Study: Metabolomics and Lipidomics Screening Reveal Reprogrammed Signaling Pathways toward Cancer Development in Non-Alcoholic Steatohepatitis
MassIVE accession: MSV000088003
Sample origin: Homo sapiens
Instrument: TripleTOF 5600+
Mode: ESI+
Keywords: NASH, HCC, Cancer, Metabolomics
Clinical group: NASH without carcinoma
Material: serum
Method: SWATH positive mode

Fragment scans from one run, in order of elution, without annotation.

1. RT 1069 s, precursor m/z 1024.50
497.3407 <18>
518.3198 <18>
534.2975 <100>
535.2990 <35>
536.2978 <17>
560.3107 <53>
1007.9052 <18>
1013.6536 <45>
1014.6329 <16>
1017.6893 <82>
1018.6859 <57>
1019.6428 <20>
1019.7018 <20>
1019.9646 <19>

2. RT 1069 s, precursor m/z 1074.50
534.2936 <100>
535.2993 <20>
560.3043 <93>
561.3025 <27>
1055.6373 <84>
1056.6211 <18>
1056.6609 <32>
1057.5262 <16>
1057.6718 <18>
1058.6450 <14>
1064.5345 <23>
1065.6892 <40>
1066.6650 <32>
1067.6700 <14>

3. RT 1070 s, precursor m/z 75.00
51.0219 <3>
53.0010 <7>
53.0387 <7>
54.0033 <2>
59.0485 <100>
60.0517 <6>
60.0817 <5>
61.0289 <6>
65.0368 <6>
69.0436 <25>
70.0616 <3>
72.0441 <2>
72.0797 <5>

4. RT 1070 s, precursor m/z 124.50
57.0663 <11>
58.0650 <100>
59.0484 <42>
59.0721 <35>
65.0374 <34>
73.0648 <15>
77.0387 <18>
91.0537 <32>
115.0537 <11>
117.0679 <14>
118.0856 <97>
119.0852 <44>
121.0308 <18>
122.0920 <14>

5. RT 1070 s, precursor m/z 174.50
59.0505 <12>
73.0667 <16>
77.0399 <13>
105.0719 <12>
107.0513 <20>
121.1014 <13>
133.0674 <16>
135.0455 <51>
149.0248 <44>
158.1550 <100>
159.1633 <13>
163.0427 <19>
165.0759 <12>
171.1510 <12>

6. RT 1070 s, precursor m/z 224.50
73.0648 <25>
77.0390 <20>
91.0557 <22>
93.0698 <33>
143.0879 <20>
149.0253 <100>
159.0668 <20>
165.0546 <30>
179.1438 <22>
203.1450 <19>
205.1619 <64>
214.0946 <21>
217.1071 <27>
220.1898 <21>

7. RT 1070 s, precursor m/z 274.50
57.0700 <4>
95.0872 <4>
121.0275 <4>
121.1022 <2>
149.0236 <100>
150.0269 <13>
201.0464 <4>
205.0879 <6>
221.1163 <8>
253.2144 <14>
256.2987 <11>
270.3148 <17>
271.2238 <4>
271.3141 <5>

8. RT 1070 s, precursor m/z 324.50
91.0535 <5>
112.8941 <2>
119.0867 <11>
147.0807 <100>
148.0838 <15>
212.2372 <4>
299.2070 <2>
301.2162 <3>
304.2971 <24>
305.3026 <6>
309.1828 <3>
312.3275 <3>
317.1158 <3>
317.2143 <3>

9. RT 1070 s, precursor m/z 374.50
107.0708 <14>
147.0832 <45>
148.0873 <13>
149.0247 <18>
235.1683 <12>
275.2604 <21>
292.2876 <8>
313.2144 <15>
335.2835 <10>
355.0838 <10>
355.2091 <10>
371.1140 <13>
371.2612 <100>
372.2641 <32>

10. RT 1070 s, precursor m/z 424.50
59.0616 <43>
85.0294 <100>
147.0795 <95>
393.2812 <36>
395.2956 <86>
403.1505 <56>
406.2894 <52>
407.2749 <34>
409.1917 <35>
409.2526 <35>
410.2820 <43>
411.2938 <58>
413.3039 <86>
414.2073 <45>

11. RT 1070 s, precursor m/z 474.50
86.0977 <5>
104.1069 <31>
105.1097 <3>
124.9997 <6>
166.0627 <2>
184.0736 <100>
185.0773 <12>
258.1111 <4>
313.2748 <11>
339.2875 <5>
341.0166 <3>
419.2541 <3>
429.0884 <2>
445.1183 <6>

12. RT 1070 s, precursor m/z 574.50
162.9546 <8>
184.0721 <8>
339.2875 <6>
389.3111 <4>
496.3356 <8>
501.2364 <32>
502.2402 <10>
503.2337 <4>
560.3114 <100>
561.3147 <39>
562.3121 <21>
563.3103 <6>
570.3552 <18>
571.3585 <4>

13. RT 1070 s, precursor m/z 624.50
355.0699 <56>
534.2971 <65>
535.3018 <21>
544.3374 <20>
560.3136 <73>
608.3151 <31>
609.3239 <22>
610.1892 <100>
611.1855 <54>
612.1877 <52>
616.1749 <42>
617.1797 <24>
618.2737 <21>
621.3195 <23>

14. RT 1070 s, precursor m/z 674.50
184.0755 <30>
341.0279 <18>
429.0930 <20>
475.2279 <32>
534.2972 <100>
535.3007 <39>
560.3109 <40>
561.3212 <29>
616.1834 <44>
654.1300 <24>
654.3942 <27>
660.4824 <20>
665.4037 <31>
666.3916 <20>

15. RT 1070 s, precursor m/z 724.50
184.0740 <68>
387.0894 <6>
534.2964 <14>
560.3035 <18>
666.4973 <6>
682.4495 <12>
683.4559 <5>
703.5689 <100>
704.5652 <49>
705.5732 <18>
706.5647 <6>
709.4129 <9>
710.4166 <5>
722.3651 <6>

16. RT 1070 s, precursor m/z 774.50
184.0729 <100>
534.2933 <44>
560.3119 <35>
753.4428 <17>
756.5483 <29>
757.5499 <22>
758.2241 <24>
758.5668 <45>
759.5867 <17>
760.5844 <92>
761.4203 <15>
761.5909 <46>
762.5892 <17>
768.5745 <27>

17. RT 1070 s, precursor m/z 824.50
184.0721 <35>
518.3161 <11>
534.2969 <59>
535.2952 <17>
544.3356 <14>
560.3159 <43>
561.3145 <14>
806.5652 <100>
807.5717 <45>
808.5675 <14>
810.5956 <32>
818.5053 <14>
820.5099 <15>
822.5462 <15>

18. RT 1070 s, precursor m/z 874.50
534.2947 <81>
535.3023 <26>
544.3350 <25>
545.3439 <14>
560.3131 <100>
561.3252 <19>
680.4055 <15>
705.5774 <15>
856.5903 <17>
858.0328 <18>
862.9086 <19>
864.4572 <15>
865.4058 <18>
866.4777 <14>

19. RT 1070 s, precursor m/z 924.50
431.1276 <17>
534.2944 <95>
535.3035 <27>
560.3074 <100>
561.3162 <33>
823.3017 <18>
838.2708 <21>
902.5057 <22>
906.2538 <20>
908.2708 <26>
911.3719 <21>
917.3278 <24>
919.5040 <19>
922.0331 <22>

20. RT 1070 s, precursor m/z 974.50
431.1374 <16>
496.3407 <17>
518.3088 <22>
534.2961 <100>
535.2988 <30>
536.3069 <17>
544.3419 <19>
560.3134 <100>
561.3234 <23>
616.1821 <21>
674.4266 <16>
964.3046 <35>
965.3187 <29>
972.3890 <31>

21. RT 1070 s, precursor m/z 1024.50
518.3176 <25>
534.2933 <95>
535.2975 <31>
536.2946 <18>
560.3099 <100>
561.3083 <36>
1001.4598 <18>
1006.1187 <36>
1007.5955 <18>
1008.0923 <36>
1013.6335 <22>
1014.0707 <18>
1017.6825 <85>
1018.6886 <62>

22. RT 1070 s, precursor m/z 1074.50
534.2914 <100>
535.2973 <24>
560.3072 <87>
1051.8564 <20>
1055.6658 <43>
1056.6501 <54>
1058.6520 <32>
1062.2858 <25>
1063.8528 <21>
1064.5011 <23>
1065.6660 <41>
1066.6920 <24>
1069.4167 <22>
1069.6586 <19>

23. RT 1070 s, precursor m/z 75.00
52.0298 <3>
53.0030 <22>
53.0378 <3>
55.0534 <2>
58.8756 <4>
59.0502 <100>
60.0474 <7>
60.0823 <6>
61.0338 <10>
65.0375 <5>
68.0478 <3>
69.0447 <15>
70.0630 <7>
72.0790 <4>

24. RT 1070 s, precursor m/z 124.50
58.0652 <70>
59.0497 <28>
59.0739 <19>
65.0390 <20>
72.0808 <15>
77.0405 <12>
91.0557 <24>
106.0651 <8>
114.0945 <10>
117.0716 <13>
118.0872 <100>
119.0869 <22>
120.0833 <9>
121.0281 <13>

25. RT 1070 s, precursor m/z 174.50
93.0640 <13>
95.0856 <20>
102.0937 <16>
105.0712 <14>
107.0498 <15>
133.0667 <17>
135.0480 <37>
149.0266 <39>
158.0983 <19>
158.1567 <100>
159.1599 <15>
162.1301 <14>
163.0412 <18>
170.0977 <17>

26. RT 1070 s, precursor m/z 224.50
57.0697 <16>
77.0381 <16>
91.0536 <18>
119.0502 <18>
149.0248 <100>
159.0673 <26>
165.0583 <23>
177.0556 <48>
177.1274 <16>
195.1255 <19>
205.1581 <69>
217.1062 <20>
220.1804 <40>
222.1156 <20>

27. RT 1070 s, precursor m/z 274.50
57.0704 <4>
95.0853 <4>
121.0268 <4>
149.0230 <100>
150.0270 <13>
201.0460 <4>
205.0858 <7>
221.1166 <9>
253.2152 <13>
254.2208 <5>
256.3001 <10>
257.3020 <3>
270.3142 <22>
271.3187 <4>

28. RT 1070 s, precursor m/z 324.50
91.0548 <4>
112.8969 <4>
119.0851 <9>
133.0975 <3>
147.0802 <100>
148.0838 <17>
212.2381 <5>
291.2554 <3>
301.1518 <3>
301.2211 <4>
304.2987 <27>
305.3051 <7>
309.1841 <4>
321.2044 <3>

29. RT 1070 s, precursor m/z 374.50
107.0701 <17>
112.8972 <13>
147.0811 <60>
148.0843 <14>
149.0243 <36>
235.1705 <17>
275.2613 <28>
297.2439 <10>
335.2819 <12>
355.0747 <10>
365.1632 <10>
371.1212 <16>
371.2594 <100>
372.2605 <26>

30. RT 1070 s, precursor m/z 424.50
59.0599 <23>
85.0285 <53>
147.0807 <38>
177.1265 <26>
367.3011 <29>
393.2910 <29>
395.2943 <100>
396.2970 <25>
403.1469 <39>
403.2441 <24>
411.2946 <32>
413.3074 <54>
414.3088 <35>
417.2668 <29>

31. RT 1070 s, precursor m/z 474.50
86.0970 <4>
104.1068 <17>
125.0005 <6>
184.0737 <100>
185.0760 <13>
258.1101 <4>
313.2742 <8>
339.2906 <6>
341.0172 <5>
370.1280 <2>
429.0921 <6>
445.1236 <7>
446.1214 <3>
454.2921 <3>

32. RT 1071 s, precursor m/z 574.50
162.9547 <7>
184.0722 <8>
339.2864 <7>
501.2374 <28>
502.2430 <8>
503.2405 <4>
560.3096 <100>
561.3113 <37>
562.3143 <23>
563.3076 <7>
564.4413 <4>
569.3390 <3>
570.3511 <14>
571.3504 <7>

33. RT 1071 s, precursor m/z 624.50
221.0849 <21>
355.0736 <75>
356.0747 <27>
534.2966 <53>
560.3109 <52>
608.3149 <43>
609.3187 <19>
610.1885 <100>
611.1877 <59>
612.1854 <56>
616.1768 <53>
617.1854 <27>
621.3137 <21>
621.3651 <20>

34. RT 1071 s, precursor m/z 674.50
184.0737 <33>
341.0230 <17>
355.0738 <17>
429.0843 <49>
430.0940 <17>
534.2942 <100>
535.3064 <22>
560.3048 <51>
561.3066 <20>
616.1865 <27>
652.3952 <17>
659.2577 <16>
665.3873 <37>
670.2778 <21>

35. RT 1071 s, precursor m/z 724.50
184.0732 <70>
387.0884 <4>
534.2919 <13>
544.3401 <3>
560.3153 <16>
682.4592 <8>
701.5499 <5>
703.5751 <100>
704.5744 <56>
705.5825 <7>
707.3976 <7>
709.4138 <8>
710.4063 <4>
718.5707 <4>

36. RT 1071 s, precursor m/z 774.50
184.0725 <84>
534.2908 <33>
560.3040 <22>
753.4446 <16>
756.5499 <37>
758.2245 <17>
758.3425 <12>
758.5706 <25>
759.5693 <11>
760.5833 <100>
761.5893 <32>
762.5962 <11>
768.5853 <14>
769.5735 <16>

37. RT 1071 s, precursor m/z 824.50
184.0722 <45>
518.3209 <18>
534.2930 <43>
560.3029 <32>
785.4459 <17>
806.5687 <100>
807.5757 <65>
808.5778 <25>
809.5482 <14>
810.6040 <35>
811.6039 <17>
818.5241 <24>
820.5376 <27>
821.5219 <16>

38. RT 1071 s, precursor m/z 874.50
431.1245 <15>
475.2307 <21>
501.2437 <21>
534.2975 <83>
535.3024 <30>
544.3444 <17>
560.3138 <100>
561.3139 <23>
562.3198 <22>
856.5582 <12>
863.4565 <17>
864.5882 <14>
871.9730 <16>
872.5310 <28>

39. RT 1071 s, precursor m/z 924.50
518.3350 <23>
534.2918 <70>
535.2889 <23>
560.3112 <100>
561.3131 <27>
768.3235 <22>
828.2606 <23>
901.9852 <30>
911.3459 <28>
917.9973 <22>
920.5270 <44>
921.1791 <26>
922.0044 <37>
922.4185 <31>

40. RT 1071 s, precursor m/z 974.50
496.3286 <17>
518.3224 <16>
534.2916 <81>
544.3341 <17>
560.3094 <100>
561.3171 <33>
616.1683 <21>
617.1733 <23>
952.4700 <16>
964.2597 <18>
964.3141 <20>
965.3203 <17>
966.3208 <23>
972.1286 <17>

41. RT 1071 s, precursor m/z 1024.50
522.3545 <32>
534.2941 <100>
536.2874 <23>
560.3022 <96>
561.3141 <36>
741.5379 <26>
810.3091 <23>
974.1418 <20>
1005.3696 <20>
1009.4781 <23>
1013.6480 <25>
1017.5983 <20>
1017.6902 <79>
1018.6989 <25>

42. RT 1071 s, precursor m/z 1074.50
534.2972 <66>
535.3032 <24>
560.3157 <100>
561.3179 <27>
1050.6318 <23>
1054.8107 <21>
1055.6748 <34>
1056.6736 <19>
1057.6470 <21>
1065.7128 <18>
1065.8732 <32>
1066.7098 <26>
1067.7181 <26>
1069.7021 <42>

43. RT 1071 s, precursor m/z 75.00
51.0235 <4>
53.0026 <17>
53.0388 <9>
54.0019 <4>
56.0513 <5>
58.8801 <6>
59.0501 <100>
60.0440 <10>
60.0826 <6>
61.0330 <9>
67.9903 <4>
69.0448 <23>
70.0662 <7>
72.0827 <3>

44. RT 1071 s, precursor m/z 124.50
58.0650 <57>
59.0485 <34>
59.0721 <27>
65.0378 <17>
67.0535 <13>
72.0803 <20>
73.0646 <12>
91.0530 <21>
103.0538 <16>
108.0787 <11>
118.0855 <100>
119.0565 <11>
119.0860 <31>
121.0298 <21>

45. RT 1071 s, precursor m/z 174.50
73.0657 <13>
91.0555 <19>
105.0709 <17>
121.0302 <14>
123.1162 <16>
133.0683 <20>
135.0444 <39>
135.1048 <14>
149.0251 <45>
149.1174 <14>
152.0619 <14>
158.1541 <100>
159.1557 <14>
170.1001 <17>

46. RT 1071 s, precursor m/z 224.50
73.0647 <24>
79.0523 <26>
91.0524 <29>
93.0690 <34>
95.0832 <30>
121.0271 <27>
145.0969 <25>
149.0245 <100>
159.0671 <37>
175.1457 <26>
177.0559 <22>
205.1589 <52>
217.1097 <30>
222.1175 <27>

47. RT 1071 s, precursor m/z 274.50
57.0695 <4>
81.0693 <4>
95.0838 <3>
121.0286 <4>
149.0222 <100>
150.0267 <10>
201.0451 <5>
205.0844 <6>
221.1160 <8>
251.1957 <3>
253.2143 <13>
256.2986 <13>
270.3138 <17>
271.2227 <5>

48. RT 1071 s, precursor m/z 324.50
91.0568 <5>
112.8965 <5>
119.0866 <9>
147.0809 <100>
148.0846 <11>
212.2367 <4>
279.2295 <5>
304.3027 <28>
305.3068 <6>
307.2480 <4>
309.1874 <4>
313.2119 <4>
317.1175 <6>
320.2784 <4>

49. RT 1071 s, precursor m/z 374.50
107.0723 <15>
112.8953 <9>
147.0818 <49>
148.0845 <13>
149.0241 <30>
235.1699 <13>
275.2578 <32>
313.2164 <9>
335.2883 <12>
353.2549 <12>
355.2134 <10>
371.1231 <15>
371.2615 <100>
372.2635 <35>

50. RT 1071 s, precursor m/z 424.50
85.0275 <40>
147.0772 <23>
177.1283 <27>
185.1192 <23>
367.2970 <29>
393.2793 <18>
395.2925 <100>
396.2950 <36>
402.2755 <18>
407.1265 <22>
411.2869 <31>
413.3024 <66>
414.2068 <18>
414.3190 <18>

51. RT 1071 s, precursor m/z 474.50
86.0980 <5>
104.1078 <33>
105.1108 <3>
124.9993 <5>
184.0740 <100>
185.0759 <10>
258.1118 <3>
313.2742 <9>
339.2919 <6>
341.0159 <5>
419.2586 <3>
429.0920 <3>
445.1220 <6>
446.1270 <2>

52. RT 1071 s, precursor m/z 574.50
162.9573 <9>
184.0739 <5>
339.2917 <5>
389.3077 <4>
407.3158 <4>
501.2421 <31>
502.2446 <10>
503.2383 <5>
560.3156 <100>
561.3182 <46>
562.3167 <23>
563.3152 <8>
570.3574 <18>
571.3674 <4>

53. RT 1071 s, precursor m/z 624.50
221.0858 <17>
355.0694 <55>
356.0692 <19>
534.2947 <31>
560.3047 <49>
561.3137 <15>
608.3076 <21>
610.1803 <100>
611.1841 <47>
612.1752 <47>
613.1824 <19>
616.1757 <45>
617.1698 <15>
621.3560 <22>

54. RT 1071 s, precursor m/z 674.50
184.0734 <52>
341.0145 <51>
356.0728 <32>
429.0879 <50>
430.0904 <38>
431.0886 <45>
534.2993 <100>
535.3064 <33>
560.3176 <40>
561.3088 <27>
616.1774 <47>
660.4779 <34>
665.3876 <81>
667.3885 <29>

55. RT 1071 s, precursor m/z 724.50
184.0724 <73>
185.0738 <7>
336.6857 <6>
534.2966 <10>
558.4866 <6>
560.3018 <12>
702.5486 <6>
703.5742 <100>
704.5735 <52>
705.5719 <16>
706.5842 <5>
709.4096 <5>
710.4119 <9>
722.4321 <5>

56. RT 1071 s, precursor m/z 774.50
184.0731 <70>
534.2963 <31>
560.3071 <27>
753.4408 <23>
756.5497 <33>
757.5566 <18>
758.5626 <33>
759.2131 <20>
759.5856 <25>
760.2141 <19>
760.5802 <100>
761.5820 <53>
762.5952 <17>
768.5576 <21>

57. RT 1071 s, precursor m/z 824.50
184.0742 <36>
534.2964 <35>
535.2995 <17>
560.3149 <32>
806.5757 <100>
807.5779 <40>
808.5778 <21>
810.5983 <42>
811.6074 <20>
813.5104 <13>
818.5125 <12>
820.5187 <12>
821.4935 <13>
822.5412 <12>

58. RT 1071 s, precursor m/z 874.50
518.3173 <14>
534.3030 <80>
535.2955 <22>
544.3314 <31>
545.3387 <16>
560.3087 <100>
561.3187 <29>
674.4189 <17>
859.3334 <15>
865.5648 <19>
869.4749 <16>
871.3768 <20>
871.4547 <14>
872.5799 <15>

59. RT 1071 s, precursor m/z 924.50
534.2970 <81>
535.2918 <31>
560.3071 <100>
561.3042 <31>
562.3328 <19>
710.3543 <20>
741.5182 <20>
768.2922 <22>
822.3041 <21>
868.2393 <22>
905.4890 <27>
908.5059 <35>
922.0051 <33>
924.4991 <18>

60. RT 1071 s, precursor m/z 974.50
522.3469 <13>
534.2859 <70>
544.3422 <23>
560.3091 <100>
561.3107 <32>
616.1731 <27>
904.2879 <13>
914.1841 <13>
960.5342 <15>
963.5377 <23>
964.3107 <13>
965.2767 <20>
967.4811 <18>
972.1941 <13>
